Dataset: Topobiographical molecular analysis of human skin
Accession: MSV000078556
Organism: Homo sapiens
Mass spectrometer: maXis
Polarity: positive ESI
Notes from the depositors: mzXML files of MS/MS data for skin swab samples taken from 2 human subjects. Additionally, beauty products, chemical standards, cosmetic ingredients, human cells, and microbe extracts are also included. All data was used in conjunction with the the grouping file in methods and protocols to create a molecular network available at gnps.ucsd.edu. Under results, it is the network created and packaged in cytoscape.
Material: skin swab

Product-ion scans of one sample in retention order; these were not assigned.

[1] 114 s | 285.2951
{"msms": [[90.0606,30],[94.0741,26],[95.0848,29],[97.1001,63],[101.0566,25],[103.0739,100],[108.0879,26],[109.1000,38],[110.1063,26],[111.0792,25],[113.0570,41],[117.0910,60],[123.0786,29],[123.1127,40],[129.0834,38],[131.1050,36],[135.1148,80],[139.1119,25],[145.1198,47],[149.1313,47],[153.1282,90],[159.1366,40],[167.1397,56],[173.1540,36],[177.1633,25],[187.1650,64],[195.1721,69],[197.0615,26],[201.1841,64],[215.2007,33],[223.2083,31],[247.2329,27],[248.2432,41],[261.2370,33],[266.2509,32],[283.1500,37]]}

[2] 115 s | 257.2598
{"msms": [[95.0839,48],[97.0682,28],[103.0752,100],[106.0758,24],[107.0882,32],[109.1026,43],[111.0776,25],[111.1176,39],[117.0899,35],[121.1004,67],[122.1078,30],[125.0954,33],[131.1041,23],[132.1098,22],[133.0850,23],[137.1295,29],[139.1086,81],[145.1196,42],[149.1297,69],[159.1388,37],[160.1427,24],[163.1467,66],[171.1329,26],[173.1539,45],[181.1601,30],[182.1577,23],[183.1062,25],[183.1761,31],[186.9382,24],[187.1668,57],[191.0627,23],[202.1823,34],[215.1994,22],[217.1704,29],[219.2115,39],[233.0432,22]]}

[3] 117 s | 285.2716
{"msms": [[97.0625,22],[101.0588,34],[103.0741,91],[107.0805,28],[109.0981,24],[117.0875,48],[122.1056,24],[125.0960,24],[135.1180,34],[139.1116,43],[145.1192,22],[149.1296,25],[173.1550,35],[177.1626,29],[181.1542,27],[191.1796,33],[201.1834,23],[209.1874,32],[215.2025,28],[229.2105,37],[233.2082,22],[243.2321,41],[247.2392,23],[265.2481,100],[266.2557,35],[267.2613,28],[283.1546,33],[283.2609,28]]}

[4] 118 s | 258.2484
{"msms": [[95.0848,22],[97.0643,13],[103.0738,49],[107.0897,9],[108.0940,9],[109.0989,16],[111.0827,17],[111.1163,21],[117.0889,40],[121.1011,15],[123.1162,21],[131.1037,27],[132.1143,10],[135.1163,30],[137.1308,15],[139.1111,26],[145.1203,15],[149.1283,15],[153.1264,20],[154.1351,10],[160.1286,9],[163.1491,33],[167.1389,12],[173.1514,15],[177.1664,11],[185.1538,14],[187.1708,23],[201.1857,36],[215.1979,13],[219.2032,13],[233.2071,16],[237.2187,21],[242.0981,10],[256.1299,10],[256.2667,15],[258.2493,100]]}

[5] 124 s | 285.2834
{"msms": [[95.0837,37],[101.0608,21],[103.0743,100],[107.0841,28],[111.0815,25],[111.1156,24],[117.0909,36],[121.1012,53],[125.0954,73],[125.1299,31],[131.1049,65],[135.1138,42],[137.1279,25],[139.1096,39],[145.1224,47],[149.1302,42],[153.1248,36],[163.1436,35],[167.1429,29],[171.1400,21],[173.1495,39],[177.1607,23],[181.1543,32],[187.1664,83],[188.1712,22],[191.1758,56],[195.1720,32],[201.1831,56],[215.2013,33],[229.2143,37],[237.2137,21],[243.2349,40],[247.2386,61],[248.2412,26],[265.2515,54],[283.1116,24]]}

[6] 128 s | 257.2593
{"msms": [[93.0683,31],[97.0640,63],[97.0993,57],[98.1023,34],[101.0564,49],[103.0741,72],[104.0773,40],[109.1012,55],[111.0756,32],[115.0718,35],[117.0893,97],[117.9995,40],[123.1173,54],[131.1091,83],[135.1112,51],[136.0742,38],[136.1159,48],[137.1301,31],[139.1107,48],[145.1201,32],[149.1316,86],[153.1642,32],[154.1327,31],[159.1373,82],[165.1488,31],[167.1387,31],[171.1374,43],[173.1536,55],[181.1475,32],[187.1684,100],[188.1744,38],[208.9953,34],[219.2051,60],[234.9502,35],[237.2178,51],[255.1203,35]]}

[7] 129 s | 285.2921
{"msms": [[89.0584,26],[95.0858,26],[99.0769,26],[101.0632,25],[103.0729,100],[104.0826,33],[109.1023,34],[111.0785,25],[111.1142,99],[117.0895,43],[121.0987,44],[123.1154,45],[125.0957,26],[135.1143,91],[139.1105,45],[141.1250,31],[141.1581,27],[145.1244,35],[146.1251,27],[149.1360,42],[153.1265,39],[173.1565,58],[177.1643,28],[199.1659,44],[201.1818,44],[209.1863,36],[215.1992,52],[219.1918,45],[223.2043,56],[229.2130,55],[243.2305,36],[247.2374,51],[251.1681,27],[253.1666,33],[265.2536,26],[283.1514,69]]}

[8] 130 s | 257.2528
{"msms": [[93.0731,20],[95.0871,19],[103.0725,100],[107.0857,32],[109.1004,30],[111.0807,38],[111.1142,33],[113.0929,24],[117.0909,47],[125.0966,62],[126.1078,20],[132.1070,19],[135.1180,20],[136.1228,20],[139.1086,30],[139.1503,19],[145.1235,50],[149.1313,62],[153.1270,21],[159.1400,42],[163.1438,31],[164.1538,21],[173.1528,21],[177.1643,21],[181.1597,26],[187.0686,19],[188.1764,20],[191.1742,22],[201.0417,19],[201.1864,37],[203.1049,23],[205.0533,19],[213.9209,20],[219.2083,31],[221.2248,21],[239.0514,22]]}

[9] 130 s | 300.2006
{"msms": [[95.0887,4],[103.0734,6],[105.0340,2],[109.1014,7],[110.0416,3],[117.0912,5],[123.0411,3],[123.1154,5],[125.0939,3],[125.1329,4],[126.0988,2],[131.1084,4],[132.0983,3],[137.0600,11],[137.1430,3],[139.1157,3],[142.0594,2],[149.1311,4],[159.1371,3],[165.1615,5],[173.1491,3],[187.1687,6],[195.1682,3],[197.1313,2],[205.1928,2],[207.0710,2],[219.2097,5],[237.2167,3],[239.2341,7],[240.2406,6],[257.2461,100],[258.2480,27],[275.2540,14],[276.2603,11],[283.1722,5],[285.2765,5]]}

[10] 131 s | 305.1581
{"msms": [[105.0707,5],[114.9825,6],[120.9681,5],[122.0379,5],[137.0594,21],[139.1105,5],[143.1159,5],[149.1287,5],[153.0485,5],[156.0789,7],[159.0737,7],[161.0911,6],[180.0947,6],[181.0565,5],[181.1609,5],[186.1154,5],[195.1766,5],[215.2030,5],[228.0322,7],[229.2136,5],[232.0881,5],[244.0821,5],[246.1052,5],[247.0981,5],[247.7204,5],[260.8800,6],[269.1852,5],[273.0677,5],[282.6885,6],[285.2780,22],[286.2804,8],[288.1770,5],[303.0985,6],[303.1845,8],[303.2870,8],[305.1561,100]]}

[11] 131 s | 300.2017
{"msms": [[93.0702,3],[95.0841,5],[103.0750,10],[109.1006,5],[111.0836,4],[111.1163,3],[113.9657,3],[117.0875,3],[118.0621,3],[123.1155,3],[125.0984,3],[127.1436,3],[131.1062,3],[133.0857,6],[137.0608,4],[139.1128,3],[139.1480,3],[143.1040,3],[155.0473,3],[156.1310,4],[159.1390,5],[167.1374,6],[181.1502,4],[187.0741,3],[198.1403,3],[221.2233,4],[233.2102,3],[239.2345,8],[240.2392,5],[257.2458,100],[258.2478,23],[259.2552,8],[275.2576,22],[276.2642,7],[283.1723,5],[285.2725,7]]}

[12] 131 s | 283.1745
{"msms": [[96.0903,25],[103.0745,53],[107.0856,22],[111.1175,22],[117.0917,100],[121.1000,62],[125.0928,25],[130.0928,21],[131.1028,23],[135.1157,24],[137.1314,24],[139.1103,43],[145.1225,43],[163.1490,65],[167.1393,26],[169.1147,22],[170.1116,27],[173.1515,42],[174.1625,22],[177.1578,48],[187.1682,21],[195.1016,21],[201.1820,52],[205.1883,21],[210.1869,22],[215.2004,91],[216.2075,27],[225.0364,21],[229.2141,32],[234.2193,21],[237.1035,25],[237.2198,22],[243.2311,38],[246.1271,21],[247.2387,63],[265.2543,41]]}

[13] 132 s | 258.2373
{"msms": [[87.0467,26],[97.0635,26],[101.0563,44],[103.0736,88],[103.1153,23],[105.0320,26],[109.1031,24],[110.1011,24],[111.0759,62],[113.1331,24],[117.0705,27],[117.0896,64],[123.1117,31],[125.0954,24],[131.1069,43],[135.1165,36],[137.1349,48],[139.1132,34],[141.1274,26],[145.1211,59],[151.1462,23],[153.1261,49],[159.1378,100],[165.1565,27],[173.1512,40],[177.1648,23],[181.1609,31],[185.1484,27],[197.1229,29],[201.1811,43],[214.1194,23],[215.1978,59],[216.1519,23],[219.2054,40],[237.2211,35],[243.1194,26]]}

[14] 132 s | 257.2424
{"msms": [[95.0858,2],[97.0999,6],[101.0588,4],[103.0748,21],[109.1005,6],[111.0802,6],[111.1149,4],[115.0766,2],[117.0909,9],[121.0993,5],[122.1043,2],[123.1169,8],[125.0960,4],[129.0896,5],[131.1068,7],[135.1164,5],[139.1117,7],[145.1228,3],[149.1302,7],[153.1272,4],[156.1409,3],[159.1401,7],[163.1463,4],[167.1421,6],[167.1682,3],[173.1496,4],[174.1598,3],[181.1531,2],[187.1689,7],[195.9077,2],[199.1715,2],[201.1814,7],[215.2001,4],[219.2088,6],[237.2195,5],[257.2456,100]]}

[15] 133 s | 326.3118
{"msms": [[95.0934,2],[97.1030,2],[98.1082,2],[103.0728,3],[109.1020,3],[110.0667,2],[111.0790,2],[111.1163,3],[113.1288,4],[117.0885,3],[124.1174,3],[125.1334,2],[129.0992,2],[137.1347,4],[141.1642,4],[151.1458,3],[153.1297,2],[155.1785,2],[181.1565,3],[187.1656,4],[191.1765,2],[215.2014,3],[233.2162,2],[247.2356,3],[248.2463,3],[249.2577,4],[267.2659,16],[268.2728,7],[269.2722,2],[285.2772,100],[286.2822,19],[287.2816,4],[288.2884,2],[302.0807,2],[303.2865,18],[304.2908,7]]}

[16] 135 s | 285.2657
{"msms": [[101.0597,49],[103.0742,89],[111.0801,68],[111.1169,98],[113.0929,35],[115.0763,38],[117.0920,100],[121.1004,37],[125.0968,43],[125.1363,41],[135.1128,38],[137.1307,57],[139.1122,84],[145.1210,52],[149.1297,73],[157.1164,37],[173.1525,76],[181.1594,76],[187.0959,37],[187.1674,59],[201.1807,46],[202.1864,57],[207.1369,40],[209.1895,43],[215.1993,83],[222.1620,40],[229.2137,49],[230.2231,65],[237.1097,38],[243.2354,52],[247.0919,37],[261.2431,54],[264.0592,43],[265.2477,62],[283.1133,52],[283.1494,70]]}

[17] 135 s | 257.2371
{"msms": [[89.0597,23],[95.0881,22],[97.1013,42],[103.0725,100],[107.0795,22],[109.0990,22],[111.0786,37],[111.1208,27],[115.0723,25],[117.0918,48],[121.1020,31],[122.1057,24],[123.1183,26],[125.0317,27],[125.1296,29],[128.0645,26],[131.1071,23],[135.1121,47],[143.1065,26],[145.1195,29],[149.1360,26],[153.1295,25],[154.1278,22],[159.1344,73],[163.1503,26],[165.0901,24],[177.2036,22],[186.8540,32],[196.0665,23],[201.1820,60],[211.1450,23],[215.2147,24],[219.1926,35],[219.2130,32],[240.1036,23],[240.1255,40]]}

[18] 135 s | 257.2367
{"msms": [[97.0986,28],[101.0609,26],[102.0622,23],[103.0752,100],[111.0811,24],[111.1150,37],[112.0832,24],[117.0910,63],[121.0993,36],[125.0629,27],[129.0925,27],[135.1173,60],[137.0313,23],[143.0066,23],[145.1233,30],[149.1345,38],[159.1375,53],[163.1111,22],[165.1488,24],[167.1413,41],[171.1399,28],[173.1512,62],[175.0242,24],[181.1669,23],[187.1759,46],[195.1724,23],[198.0536,29],[201.1891,33],[205.1131,29],[205.1815,61],[215.1990,50],[219.2067,38],[221.1172,23],[232.0609,26],[238.1793,23],[255.1223,50]]}

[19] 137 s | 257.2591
{"msms": [[90.9173,36],[95.0826,34],[97.1006,29],[103.0748,100],[104.0826,38],[109.0993,77],[111.0780,44],[111.1139,29],[121.1010,29],[125.0931,96],[127.1435,27],[129.0888,63],[131.1084,52],[135.1161,29],[145.1231,29],[149.1330,81],[153.1287,47],[158.1247,27],[159.1341,47],[166.1287,29],[168.1474,27],[173.1525,73],[174.1580,30],[177.1658,49],[184.1298,31],[185.1564,36],[187.1657,29],[193.1361,31],[201.1823,63],[202.1897,34],[219.2082,49],[232.0729,37],[234.9378,29],[237.2129,51],[238.2205,30],[239.2419,31]]}

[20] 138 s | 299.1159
{"msms": [[96.0884,3],[97.0996,7],[98.9746,4],[101.0583,5],[103.0736,4],[109.1010,5],[117.0898,5],[121.0971,3],[125.1321,3],[131.1069,5],[137.1314,5],[147.0504,4],[149.1311,3],[163.1492,4],[166.1723,3],[194.0550,3],[201.1900,3],[206.1794,3],[209.0768,3],[215.1971,5],[221.2254,5],[233.2132,3],[239.2342,10],[240.2375,4],[245.1113,3],[249.0834,4],[257.2456,100],[258.2481,24],[259.2558,5],[268.0659,6],[275.2562,25],[276.2593,5],[289.0991,3],[289.1295,3],[289.2703,3],[297.2233,3]]}

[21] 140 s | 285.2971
{"msms": [[89.0597,37],[91.0558,43],[97.0976,39],[103.0738,54],[113.1331,41],[115.0763,70],[117.0898,87],[121.1009,74],[122.1002,46],[131.1077,76],[139.1115,63],[143.1017,74],[147.1131,44],[149.1305,72],[153.1286,39],[163.1473,44],[167.1399,39],[169.1897,39],[173.1519,52],[195.1765,43],[196.1750,44],[199.0621,39],[201.1836,61],[216.2001,48],[219.0849,39],[225.2242,56],[233.1737,41],[237.2185,46],[243.1263,43],[257.9755,46],[265.2471,81],[267.2662,65],[270.2561,43],[272.9100,41],[283.1485,100],[283.2625,76]]}

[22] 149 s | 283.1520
{"msms": [[95.0860,39],[97.1025,17],[100.9724,23],[103.0775,22],[109.1005,33],[111.0803,30],[113.1289,17],[117.0905,28],[121.1015,36],[123.1154,30],[124.0422,17],[125.0952,25],[131.1048,40],[139.1115,17],[139.1457,16],[149.1327,29],[153.1233,31],[163.1526,17],[167.1445,29],[173.1537,22],[181.0512,17],[187.1662,33],[191.1793,21],[195.1781,31],[201.0869,21],[201.1808,36],[209.1879,25],[219.1867,17],[223.2098,19],[229.2159,33],[233.2034,19],[243.2310,45],[265.1409,25],[265.2548,20],[281.1374,78],[283.1486,100]]}

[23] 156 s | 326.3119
{"msms": [[97.0986,3],[103.0750,3],[109.0979,3],[111.0388,3],[111.1153,5],[112.1203,3],[123.1166,7],[127.1481,3],[137.1326,4],[139.1139,4],[149.1360,3],[153.0510,3],[155.1067,3],[159.1339,6],[163.1492,3],[165.1584,3],[166.1698,3],[177.1585,3],[191.1785,3],[195.1710,4],[198.1207,3],[199.2136,3],[202.1082,3],[215.1988,3],[217.8184,3],[223.2116,3],[248.1587,3],[255.0524,3],[258.0905,3],[267.2686,14],[268.2727,3],[285.2773,100],[286.2802,17],[303.2871,15],[304.2928,4],[321.2925,3]]}

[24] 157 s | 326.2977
{"msms": [[95.0823,4],[109.1011,3],[111.0786,3],[111.1163,5],[123.1160,7],[125.0941,4],[135.1181,3],[145.1161,4],[147.0409,4],[151.1480,3],[162.1250,3],[177.0819,3],[177.1083,3],[188.1690,4],[191.0600,3],[192.0396,3],[193.1985,6],[201.1858,4],[202.1089,4],[215.1980,6],[229.2234,5],[243.2256,3],[249.2468,5],[265.2484,4],[267.2674,12],[268.2678,7],[269.2668,3],[285.2766,100],[286.2806,24],[287.2856,4],[289.1060,3],[291.1922,3],[303.2882,25],[304.2856,8],[312.1499,3],[324.1550,7]]}

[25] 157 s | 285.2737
{"msms": [[101.0579,18],[103.0742,23],[107.0825,6],[109.0999,13],[111.1174,8],[112.1162,6],[115.0785,6],[117.0887,18],[125.0956,9],[134.0686,7],[135.1163,7],[136.1206,7],[137.1328,7],[139.1107,9],[159.1362,10],[161.0609,6],[163.1456,9],[167.1461,10],[173.1303,10],[173.1532,11],[181.1566,9],[187.1721,6],[201.1819,18],[204.0809,7],[215.2025,15],[226.1029,11],[245.0834,6],[247.2214,7],[247.2433,8],[249.2437,7],[251.1305,7],[265.0974,7],[265.2443,9],[269.2603,7],[283.1501,27],[285.2773,100]]}

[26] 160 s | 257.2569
{"msms": [[89.0578,29],[95.0505,26],[97.0614,26],[103.0757,100],[111.0811,28],[115.0744,31],[117.0888,52],[121.0975,25],[125.0936,61],[127.1168,35],[127.1459,26],[129.0499,29],[129.0903,29],[129.1219,25],[139.1121,31],[145.1234,50],[150.1376,30],[153.1267,25],[159.1390,40],[167.1684,35],[171.1375,25],[173.1552,31],[177.1598,46],[178.1686,29],[185.0484,24],[187.1653,34],[195.1711,24],[197.0756,29],[199.0594,24],[219.2111,30],[227.0816,24],[237.2175,24],[238.1180,38],[238.2009,26],[255.0834,26],[255.1206,25]]}

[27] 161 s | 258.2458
{"msms": [[95.0823,18],[96.0904,22],[97.0634,19],[97.1006,15],[99.0775,15],[103.0730,22],[103.1194,15],[105.0402,20],[107.0775,18],[109.1010,32],[121.0644,19],[123.0787,16],[131.1050,34],[135.1180,24],[137.1297,16],[139.1089,39],[140.9834,18],[147.0746,18],[149.0948,18],[150.1308,17],[159.1365,44],[167.1401,16],[168.0589,18],[168.1492,20],[169.0682,16],[173.1528,49],[180.0521,18],[181.1235,17],[181.1544,16],[185.1512,16],[214.1428,16],[216.0293,18],[219.2115,19],[227.1055,20],[244.0573,18],[258.2475,100]]}

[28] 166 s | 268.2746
{"msms": [[94.0684,25],[95.0505,27],[95.0837,100],[96.0884,26],[119.0862,35],[126.1324,25],[141.1203,26],[151.1458,26],[164.0392,27],[174.0628,30],[179.0823,31],[194.0477,30],[203.0681,29],[209.1160,32],[211.0612,25],[227.1953,26],[229.2129,38],[231.1350,26],[245.0428,30],[247.2233,19],[249.1111,25],[249.1621,27],[265.1037,25],[266.1422,22]]}

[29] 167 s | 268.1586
{"msms": [[95.0860,26],[97.1005,13],[109.0986,29],[113.0760,14],[117.0662,15],[123.0808,14],[123.1161,26],[125.0606,14],[127.0742,14],[137.1306,17],[139.0496,18],[146.0661,14],[156.1013,14],[191.1396,14],[193.1940,13],[201.0813,16],[221.1113,14],[229.2130,24],[230.2171,14],[231.1230,14],[231.1559,11],[237.1403,18],[247.2334,15],[248.2368,11],[249.1050,14],[249.1407,16],[250.1022,21],[266.1414,13],[268.1573,100]]}

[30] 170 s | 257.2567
{"msms": [[90.0644,16],[95.0846,33],[97.0653,35],[97.0999,32],[99.0419,17],[103.0756,68],[107.0898,17],[109.1004,16],[117.0909,100],[121.0993,60],[123.1132,26],[124.1175,26],[125.0943,19],[131.1060,25],[135.1144,42],[139.1124,27],[140.1136,16],[143.1048,30],[149.1324,23],[159.1375,30],[160.1387,19],[163.1460,23],[167.1422,40],[173.1505,48],[175.1110,16],[181.1546,20],[184.0274,18],[187.1690,27],[188.1730,20],[191.1618,23],[193.0299,17],[195.9078,24],[201.1845,36],[207.1379,18],[233.2102,17],[237.2215,17]]}

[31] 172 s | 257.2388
{"msms": [[96.0884,19],[97.0638,34],[97.0986,37],[103.0734,88],[105.0810,19],[107.0881,20],[109.0998,33],[113.0592,23],[117.0898,77],[118.0903,35],[123.1172,24],[125.0953,100],[125.1315,21],[131.0357,25],[131.1056,47],[135.1192,37],[137.1324,22],[139.1080,50],[145.1208,39],[149.1300,35],[150.1409,22],[153.1270,19],[158.0899,26],[159.1392,19],[163.1462,39],[167.1419,33],[171.1375,21],[181.1637,20],[199.1352,33],[201.1851,34],[215.1989,32],[219.0997,20],[219.1959,23],[221.2296,21],[225.1473,23],[255.1179,26]]}

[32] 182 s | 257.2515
{"msms": [[97.0621,44],[97.0986,42],[103.0743,100],[109.1001,88],[117.0877,80],[118.0954,52],[123.1151,48],[124.0422,38],[125.0917,48],[125.1318,58],[131.1062,44],[137.1291,38],[145.1304,48],[149.1311,52],[153.1248,70],[153.1641,38],[160.1362,38],[163.1454,76],[171.0386,42],[173.1302,54],[173.1542,40],[175.1110,46],[176.0831,44],[178.1814,40],[181.0752,40],[191.1423,54],[191.1700,38],[199.0649,42],[201.1793,42],[207.1394,56],[219.2032,46],[221.1112,52],[227.0425,46],[229.2136,40],[237.2186,64],[255.1267,48]]}

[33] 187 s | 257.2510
{"msms": [[95.0862,36],[101.0613,20],[103.0748,97],[107.0866,50],[109.0608,20],[111.0838,29],[115.0763,26],[117.0901,38],[121.1059,27],[125.0930,31],[130.0452,22],[131.1055,46],[135.1170,34],[137.1337,34],[139.1088,31],[145.1232,33],[149.1311,24],[153.1291,30],[157.1288,22],[159.1336,22],[163.1060,23],[163.1467,44],[164.1434,20],[170.0649,21],[173.1519,100],[177.1707,21],[181.1528,21],[183.1008,21],[187.1708,23],[190.1157,23],[191.1066,21],[195.1742,37],[201.1884,26],[216.1987,38],[219.2122,27],[237.2150,35]]}

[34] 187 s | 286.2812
{"msms": [[97.0614,15],[101.0595,21],[101.0983,15],[103.0758,16],[107.0879,19],[109.0998,42],[111.0778,25],[111.1176,31],[117.0895,45],[125.0962,18],[129.0902,17],[131.1048,28],[135.1086,15],[149.1291,31],[151.1360,17],[153.1272,15],[167.1434,22],[173.1555,17],[174.1572,18],[178.0488,20],[181.1593,20],[184.1666,99],[185.1717,27],[191.1808,20],[201.1848,26],[214.1078,22],[219.1937,18],[220.1986,16],[223.0770,16],[243.2252,26],[250.1923,21],[253.0824,17],[257.2416,17],[265.2448,18],[266.2444,22],[286.2799,100]]}

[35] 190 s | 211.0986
{"msms": [[104.0643,4],[105.0326,50],[106.0342,9],[107.0856,5],[109.0663,4],[123.0804,4],[123.1183,4],[133.0998,7],[137.1337,4],[138.0549,4],[143.0018,4],[149.0582,100],[149.0953,10],[150.0638,11],[153.9303,3],[167.0757,5],[171.0879,4],[173.0491,5],[174.1336,4],[177.1214,4],[189.0918,4],[191.0999,4],[192.1083,3],[203.9477,4],[204.1148,4],[209.1175,5],[209.1489,4],[209.2367,4]]}

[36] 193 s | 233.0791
{"msms": [[96.0884,4],[113.9636,4],[122.0463,5],[127.0786,4],[133.9695,4],[146.0348,4],[147.1204,4],[170.1219,4],[171.0594,5],[176.9703,5],[177.9666,4],[231.0716,5],[231.1363,4],[233.0777,100]]}

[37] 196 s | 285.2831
{"msms": [[97.0633,40],[97.1015,40],[100.9284,34],[109.1013,73],[111.0768,34],[117.0913,37],[121.0990,37],[122.1078,40],[125.0961,66],[131.1084,71],[135.1164,100],[136.1181,39],[139.0706,45],[139.1118,69],[145.1224,35],[149.1311,45],[153.1268,48],[173.1531,92],[181.1554,39],[189.0726,35],[193.1873,44],[195.1767,35],[201.1819,61],[206.0423,44],[215.1989,63],[219.1878,39],[219.2202,50],[220.1986,35],[229.2129,53],[234.9896,35],[235.2213,40],[237.0789,37],[243.2324,95],[247.2417,58],[248.2275,37],[269.1165,35]]}

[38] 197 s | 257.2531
{"msms": [[93.0702,30],[95.0815,45],[101.0606,29],[103.0743,78],[107.0836,34],[109.1014,30],[111.1178,36],[117.0683,27],[117.0901,27],[131.1066,30],[135.1187,29],[137.1337,28],[139.1095,39],[141.0990,31],[145.1228,48],[146.1237,28],[149.1308,65],[150.0893,28],[153.1273,29],[159.1350,48],[163.1500,33],[173.1512,29],[177.1611,41],[179.1382,33],[181.1591,36],[187.1688,100],[188.1738,47],[195.1772,29],[201.1880,39],[210.1926,28],[214.0263,30],[219.2127,28],[225.1465,39],[237.2198,41],[241.1419,46],[255.0651,36]]}

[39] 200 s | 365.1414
{"msms": [[93.0453,38],[95.0815,35],[115.0379,35],[122.1034,38],[127.0696,35],[133.1057,35],[138.0596,32],[138.9815,32],[160.9877,33],[163.0756,35],[165.0568,40],[165.0875,35],[166.9807,35],[171.1010,32],[205.0761,33],[207.1385,42],[209.1591,37],[212.1659,32],[216.1402,42],[223.1231,32],[228.1793,35],[251.1249,100],[251.1965,55],[252.1189,40],[252.1585,40],[265.1490,45],[267.1499,32],[270.2136,32],[302.1913,33],[309.1689,28],[327.2369,35],[331.0878,32],[331.1737,27],[354.2225,38],[363.1833,57],[363.2513,28]]}

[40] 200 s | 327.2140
{"msms": [[105.0687,5],[107.0815,5],[109.0998,9],[111.1142,5],[121.0971,6],[137.1276,10],[142.9780,5],[143.1112,7],[158.1198,6],[161.1290,5],[167.1381,14],[167.9867,5],[173.1517,5],[187.1666,9],[193.1183,5],[195.1765,6],[207.0797,6],[225.0636,5],[234.1067,5],[241.0907,5],[243.2224,5],[246.0304,5],[249.2623,13],[267.2651,25],[268.0837,5],[275.1711,5],[276.1680,5],[285.2766,100],[286.2795,19],[287.2853,8],[292.1292,5],[300.0591,6],[303.2861,25],[309.2271,5],[317.3118,5],[325.2173,5]]}
